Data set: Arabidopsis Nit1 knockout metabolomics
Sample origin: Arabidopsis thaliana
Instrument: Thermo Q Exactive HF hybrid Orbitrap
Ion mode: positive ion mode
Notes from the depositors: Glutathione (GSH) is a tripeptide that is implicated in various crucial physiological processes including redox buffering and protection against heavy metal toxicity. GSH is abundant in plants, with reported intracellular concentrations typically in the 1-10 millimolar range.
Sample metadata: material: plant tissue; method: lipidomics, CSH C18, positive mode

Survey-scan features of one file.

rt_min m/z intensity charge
4.85 437.3465 3.5e5 -
4.85 583.4157 3.3e5 -
4.85 761.4707 3.2e5 -
4.85 792.5587 1.4e6 -
4.85 908.6319 1.1e6 1
4.85 913.5881 1.1e6 1
4.85 810.5662 6.1e5 1
4.85 192.6392 4.6e5 -
4.85 137.8735 4.1e5 -
4.85 944.6464 3.4e5 -
4.85 185.1328 3.3e5 -
4.87 163.1331 1.8e6 -
4.88 214.0743 5.3e5 -
4.88 214.1462 3.3e5 -
4.88 613.2668 1.7e6 1
4.88 425.8021 1.0e6 2
4.89 850.5973 3.4e6 1
4.89 604.4950 2.6e6 1
4.89 891.5646 2.0e6 1
4.89 869.5441 8.2e5 1
4.89 183.1354 5.6e5 -
4.89 632.5263 4.6e5 1
4.89 183.1406 4.0e5 -
4.89 416.3654 3.5e5 -
4.89 609.4505 3.2e5 -
4.90 863.5659 1.5e6 1
4.90 885.5497 9.3e5 1
4.90 187.0579 5.4e5 -
4.90 818.5683 4.2e5 1
4.90 788.5308 4.2e5 1
4.90 209.0811 3.8e5 -
4.90 923.5184 3.6e5 1
4.90 967.5767 3.4e5 -
4.90 880.5926 3.0e6 1
4.90 206.0896 7.8e5 -
4.90 281.1655 6.2e5 -
4.90 159.0113 6.2e5 -
4.90 793.4984 4.5e5 -
4.90 191.0707 4.1e5 -
4.90 144.1749 3.8e5 -
4.90 816.6518 3.6e5 1
4.90 691.5119 3.6e5 -
4.90 800.6564 3.3e5 -
4.91 786.5743 1.2e6 1
4.91 808.5501 9.8e5 1
4.91 793.5643 8.4e5 -
4.91 901.5499 6.8e5 1
4.91 242.1209 5.7e5 -
4.91 765.6193 4.9e5 -
4.91 550.4178 4.8e5 -
4.91 228.1053 4.7e5 -
4.91 601.4262 4.3e5 -
4.91 813.5503 4.0e5 1
4.91 551.4244 4.0e5 -
4.91 784.5486 3.8e5 1
4.91 787.4881 3.4e5 -
4.92 808.5946 3.3e6 1
4.92 404.7784 9.7e5 2
4.92 836.6355 6.0e5 1
4.92 144.3808 4.3e5 -
4.92 629.5147 4.0e5 -
4.92 191.6420 3.7e5 -
4.93 214.1022 1.2e6 -
4.93 214.0804 1.1e6 -
4.93 219.0478 7.6e5 -
4.94 744.5642 1.7e6 1
4.94 903.5631 1.3e6 -
4.94 728.5248 1.1e6 1
4.94 885.4806 8.5e5 1
4.94 144.3772 7.5e5 -
4.94 191.6366 6.7e5 -
4.95 770.0610 1.4e6 -
4.95 972.6638 7.8e5 -
4.96 311.2586 1.5e6 -
4.96 759.9457 1.0e6 -
4.97 190.1404 3.1e6 -
4.97 764.3461 1.8e6 -
4.97 752.8606 1.8e6 -
4.97 233.6643 6.3e5 -
4.97 753.8543 4.8e5 -
4.98 758.1785 2.2e6 -
4.98 593.5109 1.9e6 -
4.98 190.3915 3.9e5 -
4.98 233.6577 1.2e6 -
4.98 124.9999 9.4e5 -
5.00 160.0230 7.1e5 -
5.01 788.5446 3.5e6 1
5.02 923.5182 4.2e6 1
5.02 939.5140 4.1e6 1
5.02 573.4883 3.7e6 1
5.02 339.2899 2.5e6 -
5.02 900.6328 2.3e6 1
5.02 309.2428 1.3e6 -
5.02 192.6466 9.2e5 -
5.02 714.5070 6.8e5 -
5.02 171.1493 6.7e5 -
5.03 785.6566 2.4e6 -
5.03 808.5472 2.1e6 1
5.03 383.3679 1.0e6 -
5.03 784.9895 7.5e5 -
5.03 192.8923 5.5e5 -
5.04 690.5080 3.4e6 1
5.04 785.5029 3.3e6 -
5.04 196.3994 3.0e6 -
5.04 335.2583 2.2e6 1
5.04 192.6412 1.5e6 -
5.04 795.5767 1.4e6 2
5.04 219.0477 8.5e5 -
5.04 196.6500 7.3e5 -
5.04 192.8972 4.2e5 -
5.05 777.5405 1.9e6 -
5.05 807.0693 3.7e5 -
5.05 960.6626 3.9e6 1
5.05 754.5381 1.4e6 1
5.05 909.5393 1.3e6 1
5.05 608.5262 5.6e5 -
5.07 615.2458 4.2e5 -
5.07 192.1385 3.4e5 -
5.08 603.5351 1.9e6 1
5.08 925.5274 1.8e6 1
5.08 792.5759 1.7e6 1
5.08 905.5066 9.9e5 1
5.08 599.5041 9.8e5 1
5.08 965.6187 9.8e5 1
5.08 230.1405 3.3e5 -
5.09 301.1412 1.0e6 -
5.09 156.1133 6.7e5 -
5.09 281.1654 6.5e5 -
5.09 478.3896 4.9e5 -
5.09 188.0549 4.7e5 -
5.09 187.0577 4.3e5 -
5.09 214.0318 3.7e5 -
5.09 180.1597 3.2e5 -
5.10 324.2173 2.9e6 1
5.10 824.6262 2.1e6 1
5.10 366.2644 9.5e5 1
5.10 200.0740 7.2e5 -
5.10 436.3428 7.1e5 -
5.10 940.6048 3.7e5 -
5.10 817.5229 1.0e6 -
5.10 823.6049 6.4e5 -
5.11 339.2898 1.3e6 1
5.11 509.5046 9.2e5 1
5.11 586.4390 8.4e5 1
5.11 300.1449 8.1e5 -
5.11 832.5834 7.4e5 -
5.11 199.1449 6.3e5 -
5.11 191.0704 3.7e5 -
5.13 202.6468 7.8e5 -
5.13 924.2693 4.9e5 -
5.13 202.6525 4.5e5 -
5.13 202.8978 4.1e5 -
5.13 926.2676 3.3e5 -
5.13 179.3782 3.4e6 -
5.13 179.3832 2.0e6 -
5.13 717.4524 2.0e6 -
5.13 803.6291 1.0e6 1
5.13 179.6289 7.7e5 -
5.13 716.8852 5.6e5 -
5.13 179.6337 4.5e5 -
5.15 716.1783 7.8e5 -
5.15 196.1487 3.4e6 -
5.15 196.3937 2.6e6 -
5.15 732.5521 2.2e6 1
5.15 196.3995 1.7e6 -
5.15 554.5154 1.3e6 1
5.15 923.5173 8.6e5 -
5.15 184.0735 8.3e5 -
5.15 784.1920 5.8e5 -
5.16 196.6446 5.9e5 -
5.17 895.5216 6.7e5 1
5.17 196.6500 3.8e5 -
5.18 806.5679 4.2e6 1
5.18 304.2101 8.2e5 -
5.18 964.6749 5.0e5 -
5.18 922.6412 4.4e5 -
5.18 933.5739 4.1e5 -
5.18 569.4361 3.9e5 -
5.18 212.0742 4.1e5 -
5.19 981.5912 3.9e5 -
5.20 619.5305 3.4e6 1
5.20 814.5604 3.2e6 1
5.20 556.5308 2.7e6 1
5.20 840.5876 2.5e6 1
5.20 764.5225 2.3e6 1
5.20 756.5546 1.6e6 1
5.20 963.6729 1.6e6 -
5.20 335.2586 9.3e5 -
5.20 341.3055 7.4e5 -
5.20 185.6314 6.8e5 -
5.20 832.5837 6.4e5 -
5.20 765.6179 5.3e5 1
5.20 185.6365 4.8e5 -
5.20 714.5078 3.7e5 -
5.20 240.1615 3.6e5 -
5.20 690.5077 3.4e5 -
5.20 445.3681 3.7e6 1
5.20 827.5650 2.9e6 1
5.20 214.1010 9.0e5 -
5.20 601.5199 8.7e5 1
